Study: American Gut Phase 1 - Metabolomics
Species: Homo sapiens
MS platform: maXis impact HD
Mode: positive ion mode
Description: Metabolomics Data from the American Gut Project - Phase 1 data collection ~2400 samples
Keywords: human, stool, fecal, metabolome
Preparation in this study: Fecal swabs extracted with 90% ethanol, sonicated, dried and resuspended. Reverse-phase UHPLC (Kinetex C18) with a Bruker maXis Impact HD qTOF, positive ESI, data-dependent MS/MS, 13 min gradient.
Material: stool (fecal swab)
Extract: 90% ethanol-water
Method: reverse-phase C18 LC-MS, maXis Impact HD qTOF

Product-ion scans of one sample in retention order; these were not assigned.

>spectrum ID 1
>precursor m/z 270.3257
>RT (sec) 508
m/z	rel_int (%)
83.0858	51
85.1019	69
109.1053	100
125.0948	54
141.1683	46
156.0188	56
159.1576	67
254.1180	62
268.2249	54

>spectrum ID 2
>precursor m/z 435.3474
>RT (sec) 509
m/z	rel_int (%)
97.1009	2
98.9840	100
116.9927	13
141.1300	2
172.1242	2
178.1238	2
216.0282	2
240.1435	2
267.1695	4
295.1667	2
354.9774	2
364.0912	2
379.2849	2
399.3663	2

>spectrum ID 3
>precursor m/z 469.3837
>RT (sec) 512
m/z	rel_int (%)
89.0609	1
107.0831	1
117.0922	1
135.1064	2
155.1018	1
171.1172	1
271.2654	1
285.2578	1
389.6779	1
441.3264	1
466.5330	10
467.3353	49
467.5344	10
469.3859	100

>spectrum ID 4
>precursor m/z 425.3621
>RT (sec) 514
m/z	rel_int (%)
173.1303	8
179.0082	9
188.0016	8
193.1610	9
209.0535	7
222.1508	6
269.2308	7
344.3384	8
359.2509	6
371.2244	10
408.3827	9
409.3425	8
423.3085	43
425.3570	100

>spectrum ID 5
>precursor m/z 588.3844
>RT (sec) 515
m/z	rel_int (%)
109.1039	9
115.1154	8
117.0910	12
162.0114	6
199.1684	8
227.2011	100
228.2029	23
255.2320	10
308.9350	7
311.2898	7
578.4158	7
585.9310	8
586.4193	15
588.3868	79

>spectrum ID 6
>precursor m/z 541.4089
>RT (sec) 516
m/z	rel_int (%)
87.0452	8
88.0491	6
117.0903	6
142.0272	31
160.0745	13
183.1740	8
221.0919	6
282.2732	6
283.2812	8
299.0579	8
359.2937	6
361.2790	6
538.5377	19
541.4119	100

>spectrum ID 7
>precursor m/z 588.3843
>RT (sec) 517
m/z	rel_int (%)
115.0752	5
115.1154	8
117.0902	6
133.0878	8
171.1481	5
199.1767	4
227.2010	30
228.2021	12
289.1543	5
309.2436	5
352.2484	5
585.9050	12
586.4146	9
588.3864	100

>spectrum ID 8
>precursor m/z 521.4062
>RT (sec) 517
m/z	rel_int (%)
111.1136	7
155.1012	9
165.0889	8
180.0803	7
266.0381	10
373.1366	7
401.3290	7
432.2662	7
436.2788	9
459.2933	7
503.3021	13
518.3835	7
519.5639	9
521.4128	100

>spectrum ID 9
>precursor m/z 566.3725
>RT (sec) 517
m/z	rel_int (%)
147.1207	5
167.0738	7
227.2018	61
282.2808	12
283.2852	12
288.9057	5
310.3158	15
311.2974	37
323.7273	7
359.2833	6
360.9502	9
366.2491	5
564.4069	5
566.3713	100

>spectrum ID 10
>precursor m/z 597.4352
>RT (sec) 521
m/z	rel_int (%)
87.0421	3
115.1134	5
117.0897	3
173.1560	5
175.1332	3
214.1549	10
231.1916	3
299.2571	3
311.2982	6
312.2995	4
339.3238	5
594.4929	6
595.4236	5
597.4330	100

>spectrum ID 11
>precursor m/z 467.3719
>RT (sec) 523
m/z	rel_int (%)
85.0996	16
133.0857	14
133.9952	9
150.0431	15
155.0064	8
171.1138	11
203.0379	11
228.1972	9
251.2422	9
326.1490	10
450.3993	9
465.3285	12
465.4094	13
467.3765	100

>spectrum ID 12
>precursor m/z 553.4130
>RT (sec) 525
m/z	rel_int (%)
124.1217	41
142.0268	40
146.0674	50
175.1351	56
185.0423	41
223.0703	48
227.2010	82
282.2768	41
311.2910	100
312.2984	46
312.3251	44
550.4628	49
551.3793	71
551.4961	43

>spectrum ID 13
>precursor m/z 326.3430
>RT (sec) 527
m/z	rel_int (%)
95.0889	9
98.9897	8
207.1088	9
229.0680	7
238.1713	7
282.3157	4
296.9245	3
307.1407	6
310.3050	3
324.2975	8
324.3259	4
326.3435	100

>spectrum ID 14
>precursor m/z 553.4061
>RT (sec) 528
m/z	rel_int (%)
81.0358	7
87.0441	9
117.0934	8
172.1172	8
175.1332	15
296.2500	12
328.1701	7
509.3392	8
511.3938	8
534.4890	8
550.4968	6
550.6254	15
551.6261	12
553.4124	100

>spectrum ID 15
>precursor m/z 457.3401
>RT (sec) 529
m/z	rel_int (%)
81.0693	9
120.9672	6
149.0450	7
159.0419	7
166.0909	7
172.0181	6
177.1599	7
244.0918	6
270.2970	7
289.1636	7
422.7389	9
438.3713	7
454.3833	6
457.3466	100

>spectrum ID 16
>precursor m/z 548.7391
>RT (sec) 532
m/z	rel_int (%)
87.0483	12
99.0821	12
108.0789	16
115.0738	19
117.0908	100
135.1091	11
159.1377	13
175.1315	76
233.1736	20
291.2151	23
311.2967	27
545.3862	12
546.3762	12
546.8297	11

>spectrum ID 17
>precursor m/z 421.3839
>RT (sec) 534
m/z	rel_int (%)
87.0459	27
97.1015	16
121.0889	12
123.1142	14
133.0906	12
195.1276	13
239.1491	14
245.2146	17
323.2778	18
325.2975	11
337.2852	13
351.2970	14
405.3258	11
421.3853	100

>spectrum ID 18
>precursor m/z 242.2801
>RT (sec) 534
m/z	rel_int (%)
85.1029	100
127.0385	42

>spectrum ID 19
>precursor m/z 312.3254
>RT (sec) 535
m/z	rel_int (%)
137.0957	8
255.1048	8
294.3154	9
295.2357	7
312.3286	100

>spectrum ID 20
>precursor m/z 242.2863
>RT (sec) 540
m/z	rel_int (%)
85.1024	18
125.0915	3
139.1253	4
167.1546	3
200.1943	4
223.1645	4
231.8959	3
242.2832	100

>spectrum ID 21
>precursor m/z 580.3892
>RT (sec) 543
m/z	rel_int (%)
115.0752	10
117.0918	20
157.1040	12
227.1981	13
255.2364	17
273.1890	28
282.2731	14
311.3082	10
324.2901	24
559.4774	16
561.4376	10
561.4898	20
578.4011	13
580.3893	100

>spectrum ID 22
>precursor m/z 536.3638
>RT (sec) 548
m/z	rel_int (%)
100.0733	13
198.9087	15
199.9086	10
225.0402	10
227.1985	13
256.2380	15
262.2513	12
281.2943	21
282.2805	100
283.2770	11
299.3057	17
300.2991	11
354.0967	11
536.3578	30

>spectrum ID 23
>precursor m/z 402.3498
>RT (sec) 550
m/z	rel_int (%)
123.0453	6
136.0499	9
137.0606	58
139.0694	8
164.9234	6
177.0880	23
178.0939	5
195.1197	4
205.1052	5
277.2015	5
329.1963	5
344.3039	7
359.1653	5
402.3484	100

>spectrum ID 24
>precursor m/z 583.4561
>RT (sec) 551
m/z	rel_int (%)
135.1172	4
147.1210	3
199.1616	3
233.1723	9
239.2386	3
280.2338	3
368.3886	4
371.2307	4
423.2553	3
509.2890	3
581.2781	3
581.4393	69
581.5580	3
583.4534	100

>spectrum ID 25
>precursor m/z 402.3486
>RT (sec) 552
m/z	rel_int (%)
137.0581	37
138.0687	13
177.0920	63
178.0946	6
276.2090	6
297.1932	4
310.2120	7
333.1187	6
385.2084	5
400.3039	5
400.3572	6
402.3483	100

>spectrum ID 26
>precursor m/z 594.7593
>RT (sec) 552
m/z	rel_int (%)
87.0423	23
117.0937	58
166.1200	14
175.1338	57
176.1338	16
197.8206	14
215.1464	20
233.1698	14
266.8821	15
310.3085	100
311.2986	27
349.2609	19
412.8356	13
429.2857	17

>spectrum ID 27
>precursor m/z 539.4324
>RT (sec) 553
m/z	rel_int (%)
87.0464	17
98.9854	19
109.1037	11
256.2663	14
268.2671	14
281.2945	13
282.2802	74
283.2839	61
284.2886	21
536.3502	25
537.3048	13
537.5296	33
537.6410	14
539.4307	100

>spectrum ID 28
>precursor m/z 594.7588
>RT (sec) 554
m/z	rel_int (%)
81.0308	33
117.0897	100
118.0962	12
175.1334	26
181.1335	10
186.1251	47
215.1459	13
227.2039	12
291.2273	19
310.3060	38
311.3080	13
355.0688	18
447.2814	13
556.9757	10

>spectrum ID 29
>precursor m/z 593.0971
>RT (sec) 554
m/z	rel_int (%)
87.0419	18
101.0970	25
108.0906	18
115.0749	21
117.0925	100
175.1385	27
186.1256	27
195.8051	16
215.1525	26
233.1723	52
310.3044	19
311.3239	26
327.3341	19
352.2478	27

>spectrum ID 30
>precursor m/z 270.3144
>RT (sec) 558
m/z	rel_int (%)
85.1002	3
97.0627	4
153.1267	3
187.1512	4
224.2005	2
252.1267	3
270.3174	100

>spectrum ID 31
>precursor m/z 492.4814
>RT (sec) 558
m/z	rel_int (%)
80.9735	12
98.9845	100
252.2702	12
264.2690	25
266.2795	14
267.1697	37
270.3132	26
282.2801	16
437.2413	13
453.3479	14
478.4177	20
489.3583	15
490.5424	13
492.4807	27

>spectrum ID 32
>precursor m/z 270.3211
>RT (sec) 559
m/z	rel_int (%)
97.0647	85
97.0988	67
135.0019	88
148.0859	100
212.2418	48
253.1805	67
254.1842	58

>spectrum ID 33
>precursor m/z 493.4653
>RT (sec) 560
m/z	rel_int (%)
83.0850	13
85.0630	9
98.9841	100
133.0843	10
167.1420	10
236.2348	17
267.1692	10
307.2383	11
319.7476	12
351.0613	14
435.3528	17
436.3668	13
476.4126	12
479.5085	11

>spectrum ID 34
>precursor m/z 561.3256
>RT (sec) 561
m/z	rel_int (%)
124.0870	11
243.2135	13
282.2825	46
299.3068	15
309.3180	15
310.3087	80
312.2809	12
327.3340	17
515.3121	10
540.5288	13
558.5319	18
559.3170	11
559.3839	100
561.3247	78

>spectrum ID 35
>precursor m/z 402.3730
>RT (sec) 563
m/z	rel_int (%)
81.0713	7
95.0866	8
107.0863	8
114.0882	8
135.1167	5
137.1313	7
161.1260	8
162.1347	8
245.2053	5
326.2954	5
331.3371	6
369.3556	9
400.2843	6
402.3764	100

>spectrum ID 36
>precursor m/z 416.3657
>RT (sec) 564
m/z	rel_int (%)
97.1024	5
108.0561	4
119.0813	6
122.0749	5
150.0666	24
151.0753	99
152.0810	4
164.0837	3
172.0833	3
177.0930	10
191.1086	28
358.3470	3
414.3742	6
416.3646	100

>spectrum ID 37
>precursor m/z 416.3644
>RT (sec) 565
m/z	rel_int (%)
83.0852	3
113.1319	3
135.0822	3
137.0594	2
150.0685	16
151.0757	99
152.0799	10
165.0856	3
177.0896	10
178.1005	5
191.1075	22
205.1231	5
275.2016	2
416.3655	100

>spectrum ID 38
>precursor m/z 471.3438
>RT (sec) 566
m/z	rel_int (%)
97.1045	53
104.9920	100
147.1185	32
151.0989	41
151.9244	35
165.0929	41
235.1624	35
341.2039	49
423.3554	42
451.3665	34
453.4083	43
468.5348	36
469.3226	51
469.5479	62

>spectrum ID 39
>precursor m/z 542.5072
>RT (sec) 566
m/z	rel_int (%)
235.0107	18
236.0139	10
240.2710	11
252.2695	40
270.2776	60
271.2798	23
272.2648	9
299.2534	17
500.2932	11
524.5062	100
525.5137	40
540.4343	10
540.5422	63
542.5139	95

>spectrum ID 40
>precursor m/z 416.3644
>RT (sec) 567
m/z	rel_int (%)
97.1014	1
122.0722	3
123.0782	1
150.0692	10
151.0758	64
152.0795	9
153.0823	2
164.0830	1
177.0915	8
191.1062	16
192.1128	2
205.1224	5
387.3246	2
416.3642	100

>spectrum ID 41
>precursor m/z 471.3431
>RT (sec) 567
m/z	rel_int (%)
84.0823	5
97.1036	5
104.9873	10
121.0716	7
154.1062	4
230.2111	7
283.1733	5
412.3238	4
427.2557	4
428.3908	6
468.3850	6
468.5387	8
469.3097	9
471.3373	100

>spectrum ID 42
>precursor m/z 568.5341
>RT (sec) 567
m/z	rel_int (%)
252.2766	11
264.2695	38
265.2677	12
281.2899	13
282.2806	100
299.3024	13
310.3091	49
311.3077	20
312.3200	9
327.3326	9
550.5211	25
565.4886	9
565.5626	67
566.5666	42

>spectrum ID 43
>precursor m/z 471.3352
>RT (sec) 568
m/z	rel_int (%)
104.9901	10
171.0022	7
240.2708	12
247.0332	6
288.2336	6
299.2568	8
312.1724	9
359.2779	7
457.3930	7
468.3518	13
468.4173	5
469.2411	6
469.2995	6
471.3366	100

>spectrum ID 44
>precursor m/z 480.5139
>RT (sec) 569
m/z	rel_int (%)
80.0239	4
83.0477	4
97.0985	6
98.9832	8
139.0987	5
199.1682	4
256.2654	7
283.1746	4
291.0585	4
338.2924	5
455.4216	4
465.3844	4
478.4594	4
480.5178	100

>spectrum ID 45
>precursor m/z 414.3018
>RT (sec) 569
m/z	rel_int (%)
83.0834	8
111.1154	8
119.0896	16
149.1340	15
159.1129	8
161.1351	10
201.1669	15
212.1355	12
215.1779	16
321.2596	16
339.2765	9
368.3779	10
412.3394	11
414.3025	100

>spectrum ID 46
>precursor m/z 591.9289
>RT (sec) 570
m/z	rel_int (%)
135.1190	71
227.1923	100
242.2513	55
255.2384	52
311.3178	64
313.2761	63
327.3413	61
334.2407	67
352.2523	71
366.2648	87
569.5150	55
577.5109	63
589.4191	56
591.9327	57

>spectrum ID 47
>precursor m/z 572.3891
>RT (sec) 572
m/z	rel_int (%)
81.0324	12
145.0986	10
147.1204	14
270.2808	10
283.2657	11
345.7366	11
371.2220	12
378.2983	12
552.5503	12
570.3159	10
570.4112	12
570.4787	17
570.8870	11
572.3950	100

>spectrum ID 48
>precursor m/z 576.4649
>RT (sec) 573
m/z	rel_int (%)
101.0953	5
157.1256	5
206.1990	5
219.2169	6
224.1953	5
265.2527	6
334.2321	17
439.1295	5
558.4592	5
572.8858	5
573.3851	14
573.6245	6
574.3802	10
576.4581	100

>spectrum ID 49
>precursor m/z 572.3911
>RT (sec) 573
m/z	rel_int (%)
81.0679	12
83.0885	21
121.0995	16
199.1540	15
227.2030	12
284.2965	11
312.2447	13
510.4965	18
552.5331	19
569.4031	12
569.5237	11
570.4275	17
570.5583	48
572.3898	100

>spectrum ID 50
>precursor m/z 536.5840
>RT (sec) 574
m/z	rel_int (%)
87.0459	8
104.0724	6
256.2637	6
262.2517	17
263.2594	8
264.2670	7
281.2892	6
282.2836	21
284.2944	12
310.3124	7
518.4954	8
519.4946	13
520.5054	11
536.5770	100

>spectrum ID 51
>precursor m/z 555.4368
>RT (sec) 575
m/z	rel_int (%)
87.0455	11
121.1029	9
124.0892	15
160.0768	23
282.2795	78
284.2918	10
300.2894	42
301.2905	8
312.2617	27
518.4949	8
536.5079	34
537.5120	10
538.5179	10
555.4343	100

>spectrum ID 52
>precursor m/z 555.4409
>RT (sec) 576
m/z	rel_int (%)
85.1039	7
87.0441	13
121.1080	13
282.2819	93
283.2755	9
300.2949	12
371.1133	10
386.7905	7
511.4117	8
518.4979	18
536.5024	11
537.3920	10
553.8459	24
555.4337	100

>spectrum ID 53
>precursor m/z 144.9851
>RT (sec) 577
m/z	rel_int (%)
121.9665	100
123.9622	6
131.9626	13
144.9824	36

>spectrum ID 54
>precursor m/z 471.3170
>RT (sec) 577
m/z	rel_int (%)
135.0797	87
137.0050	50
137.1346	100
153.0868	66
163.1521	76
194.1154	79
251.0427	76
411.2191	47
468.4315	50
468.5438	50
469.3145	97
469.3478	55

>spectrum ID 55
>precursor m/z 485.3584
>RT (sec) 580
m/z	rel_int (%)
87.0408	8
87.0556	6
104.9912	12
113.0980	8
151.8081	7
203.1916	6
242.2471	7
283.1821	9
283.2663	13
444.8929	9
482.2599	7
482.4967	7
483.3630	14
485.3580	100

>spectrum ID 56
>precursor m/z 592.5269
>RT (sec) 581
m/z	rel_int (%)
142.1548	8
178.1643	8
191.0751	8
260.1093	8
310.3120	42
311.2936	10
312.2966	10
313.2758	16
365.1304	9
589.4429	9
590.3550	9
590.4658	18
590.5491	15
592.5330	100

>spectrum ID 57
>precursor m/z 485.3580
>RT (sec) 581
m/z	rel_int (%)
83.0862	6
121.0647	5
163.0863	8
167.1336	4
189.1098	4
247.1253	5
257.2541	7
425.3386	6
426.3508	4
442.3857	5
482.5270	4
483.3516	5
483.4209	4
485.3565	100

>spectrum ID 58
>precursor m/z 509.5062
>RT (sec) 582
m/z	rel_int (%)
98.9859	8
133.0866	23
226.2464	9
254.2474	100
255.2522	17
271.2729	23
281.2980	14
282.2809	66
283.1776	9
283.2833	23
299.3077	9
300.3088	12
310.3051	9
509.5099	82

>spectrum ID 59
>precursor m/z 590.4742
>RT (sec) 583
m/z	rel_int (%)
87.0442	6
254.1526	3
302.2481	4
310.3064	3
323.1161	3
327.3386	4
420.9453	4
587.4137	10
587.5540	26
588.3763	8
588.4384	4
588.5592	16
588.8956	3
590.4821	100

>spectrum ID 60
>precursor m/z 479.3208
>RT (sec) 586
m/z	rel_int (%)
98.9858	100
116.9931	9
118.0887	6
124.9426	12
227.1642	9
268.1798	7
285.1766	7
311.1355	13
312.1436	6
315.0149	9
368.7967	8
417.2345	7
435.3659	15
436.3665	13

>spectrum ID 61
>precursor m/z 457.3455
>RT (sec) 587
m/z	rel_int (%)
102.9554	5
190.9069	6
224.1232	12
289.1566	15
339.1792	4
357.2485	7
367.2949	8
373.3738	7
380.7542	6
413.3370	9
455.1516	5
455.3185	5
455.3474	7
457.3434	100

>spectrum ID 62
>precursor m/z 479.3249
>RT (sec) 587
m/z	rel_int (%)
98.9846	53
116.9909	3
117.0965	6
124.9386	4
154.1679	3
267.1754	9
268.1743	3
362.2470	4
423.3642	3
431.3400	3
435.3616	10
436.3722	5
477.1589	3
479.3252	100

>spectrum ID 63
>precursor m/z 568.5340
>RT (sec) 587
m/z	rel_int (%)
93.0709	8
282.2809	100
283.2816	26
299.3011	10
300.2905	21
308.2739	10
310.3143	16
311.2800	9
326.2737	11
532.5067	9
550.5168	26
565.5652	23
566.5557	17
568.5343	26

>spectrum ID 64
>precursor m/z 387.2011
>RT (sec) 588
m/z	rel_int (%)
133.0839	6
137.1281	6
171.0110	8
212.9282	5
275.2634	5
284.1673	5
299.0984	7
322.3220	7
340.3377	6
341.1978	14
385.2169	7
385.2531	39
385.2934	17
387.1998	100

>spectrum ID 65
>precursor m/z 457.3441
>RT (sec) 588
m/z	rel_int (%)
125.0583	7
187.0405	7
223.1186	6
341.2856	7
365.0670	5
411.2655	8
436.7819	8
440.7142	6
455.2319	7
455.3232	5
457.3398	100

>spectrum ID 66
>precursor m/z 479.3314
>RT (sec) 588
m/z	rel_int (%)
83.0523	11
87.0466	26
89.0584	18
98.9839	100
100.9869	11
116.9944	13
265.0444	12
267.1648	23
285.1765	13
311.1325	33
435.3516	52
465.3734	12
476.3173	11
477.4222	20

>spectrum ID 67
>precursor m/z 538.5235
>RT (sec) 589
m/z	rel_int (%)
135.8861	7
221.1411	7
252.2732	13
264.2707	44
265.2722	13
281.2948	7
282.2796	52
284.2942	9
292.2979	7
479.3241	19
520.5087	37
521.5169	11
536.5771	100
538.5244	13

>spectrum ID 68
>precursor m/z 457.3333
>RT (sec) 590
m/z	rel_int (%)
133.1030	67
221.1565	100
313.2851	83
341.1838	53
353.2277	78
355.0970	56
372.3630	75
399.2646	64
452.3626	69
454.5372	81
455.3412	86
455.7751	75

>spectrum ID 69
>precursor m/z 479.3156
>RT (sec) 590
m/z	rel_int (%)
79.0207	6
89.0609	4
90.0658	5
98.9848	46
116.9940	4
124.9408	7
159.0900	8
267.1709	5
311.1345	5
335.8524	4
431.3645	3
436.3629	4
477.2595	4
479.3222	100

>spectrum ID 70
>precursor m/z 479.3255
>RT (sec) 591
m/z	rel_int (%)
98.9842	37
116.9954	8
124.9367	3
266.2841	3
267.1692	10
311.1391	7
312.1378	4
341.2166	2
361.1625	3
435.3504	4
436.3610	6
436.9831	3
462.0007	3
479.3201	100

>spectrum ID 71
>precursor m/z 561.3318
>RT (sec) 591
m/z	rel_int (%)
81.0690	5
99.0763	5
124.0830	5
177.1699	8
245.2292	5
278.2470	6
283.2922	6
310.3127	8
450.2988	6
479.2987	6
515.3211	17
559.3812	78
559.5235	19
561.3262	100

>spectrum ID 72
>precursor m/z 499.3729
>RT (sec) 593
m/z	rel_int (%)
87.0449	21
98.9837	18
133.0248	71
145.0933	15
175.1141	10
177.1159	10
243.2086	10
264.2644	12
268.1802	11
334.9603	11
457.3362	33
497.3462	10
497.3811	21
499.3676	100

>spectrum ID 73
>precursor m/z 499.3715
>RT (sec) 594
m/z	rel_int (%)
87.0440	4
132.0787	5
133.0218	26
140.1557	6
255.2892	4
411.3216	8
412.3175	4
413.3220	5
457.3410	10
496.5654	9
497.2436	8
497.2744	7
497.3576	5
499.3763	100

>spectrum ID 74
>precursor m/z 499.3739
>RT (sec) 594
m/z	rel_int (%)
87.0438	7
97.1054	7
133.0235	19
165.0537	6
199.1704	6
225.1221	7
242.2827	7
295.1185	6
423.3647	6
457.3584	7
458.3450	7
496.5823	10
497.4066	6
499.3734	100

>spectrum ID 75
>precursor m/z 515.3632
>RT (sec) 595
m/z	rel_int (%)
85.1028	81
157.1234	60
176.9622	49
203.1781	49
256.2662	60
277.2195	86
284.2681	100
285.2286	72
371.7968	58
397.2359	84
413.2502	58
427.2743	56
512.3874	56
513.3316	49

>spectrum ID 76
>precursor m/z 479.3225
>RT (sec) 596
m/z	rel_int (%)
87.0453	5
98.9849	38
124.9382	16
126.9409	5
181.0862	5
249.1150	5
256.2556	5
267.1641	3
269.1987	3
311.1335	5
311.2844	4
435.3461	7
477.3968	3
479.3246	100

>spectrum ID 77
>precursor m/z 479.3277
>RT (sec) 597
m/z	rel_int (%)
87.0436	5
89.0609	8
98.9843	73
116.9929	6
124.9382	6
142.9446	5
221.2199	5
257.1609	7
321.1530	6
365.1345	7
435.3538	14
465.3919	7
476.3965	6
479.3250	100

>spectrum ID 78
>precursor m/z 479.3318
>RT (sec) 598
m/z	rel_int (%)
82.9517	8
98.9834	54
116.9956	16
177.1072	8
207.0958	6
213.0004	8
215.2030	6
267.1668	8
311.1348	7
312.1419	7
435.3534	11
477.0026	8
477.3246	10
479.3247	100

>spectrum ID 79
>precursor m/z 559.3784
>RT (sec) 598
m/z	rel_int (%)
88.0496	8
104.9914	10
123.0002	10
171.8173	10
173.1176	12
300.2802	8
356.0648	11
374.3434	9
499.3674	39
500.3761	24
515.3127	17
557.3437	15
557.3663	15
559.3834	100

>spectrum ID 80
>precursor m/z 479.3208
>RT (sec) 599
m/z	rel_int (%)
98.9845	33
124.9366	9
166.0758	4
283.2005	4
311.1395	12
312.1378	5
317.2751	4
436.3633	5
439.0027	3
460.7772	4
476.4101	4
477.0132	4
477.3997	3
479.3246	100

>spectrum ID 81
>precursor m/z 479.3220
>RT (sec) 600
m/z	rel_int (%)
98.9848	23
124.9409	5
163.1121	3
267.1797	5
282.2785	3
385.1583	4
418.3656	3
420.3312	5
427.8596	3
435.3547	4
456.5540	3
459.2521	2
465.3791	5
479.3265	100

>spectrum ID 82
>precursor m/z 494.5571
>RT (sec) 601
m/z	rel_int (%)
90.9762	43
98.9828	100
175.1473	37
203.1792	35
217.8575	41
281.1002	40
283.1746	34
310.1969	36
345.0210	39
361.1958	35
400.1929	41
437.1873	56
457.3444	81
492.5480	74

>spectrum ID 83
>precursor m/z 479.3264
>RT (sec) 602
m/z	rel_int (%)
80.9587	3
98.9851	23
117.0925	3
124.9374	10
133.0874	3
217.1544	3
246.0284	3
267.1792	4
435.3535	4
435.3705	4
436.3689	4
476.5068	3
477.3046	5
479.3251	100

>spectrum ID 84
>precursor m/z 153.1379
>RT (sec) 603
m/z	rel_int (%)
114.0280	5
124.0980	7
153.1389	100

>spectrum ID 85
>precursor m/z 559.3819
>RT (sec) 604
m/z	rel_int (%)
87.0421	6
124.0921	11
146.1172	6
191.1270	6
198.1234	6
203.1245	7
484.5551	7
493.0049	7
495.3033	7
515.3226	14
556.3705	8
557.3643	6
557.4963	5
559.3839	100

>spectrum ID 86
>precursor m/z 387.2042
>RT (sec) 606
m/z	rel_int (%)
133.0884	5
283.1471	8
285.1621	4
317.2847	6
341.2040	8
385.0771	4
385.2020	5
385.2573	13
385.2859	13
385.4563	8
387.1998	100

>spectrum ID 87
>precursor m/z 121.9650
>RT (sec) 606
m/z	rel_int (%)
103.0489	5
121.9658	100

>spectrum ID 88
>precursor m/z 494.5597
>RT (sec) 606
m/z	rel_int (%)
87.0486	5
98.9842	6
162.9936	4
175.1453	5
177.1136	6
187.0344	6
187.1204	4
264.8186	6
270.3128	5
435.3630	6
437.2054	5
457.8063	6
492.5482	5
494.5651	100

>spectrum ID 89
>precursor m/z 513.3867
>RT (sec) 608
m/z	rel_int (%)
87.0483	12
99.0802	8
133.0197	8
147.0409	28
256.2598	9
273.0695	7
326.8013	7
406.7609	10
445.2441	7
467.3813	7
469.3081	6
511.4246	7
511.8312	7
513.3893	100

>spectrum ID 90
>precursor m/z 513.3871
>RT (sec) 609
m/z	rel_int (%)
85.1002	8
147.0374	36
158.1189	7
177.1194	8
205.1128	8
267.0594	7
283.1727	7
369.2231	7
427.2667	7
469.2700	7
510.3645	10
511.2014	13
511.4222	13
513.3898	100

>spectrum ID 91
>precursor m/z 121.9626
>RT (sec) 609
m/z	rel_int (%)
81.0641	96
99.9526	100
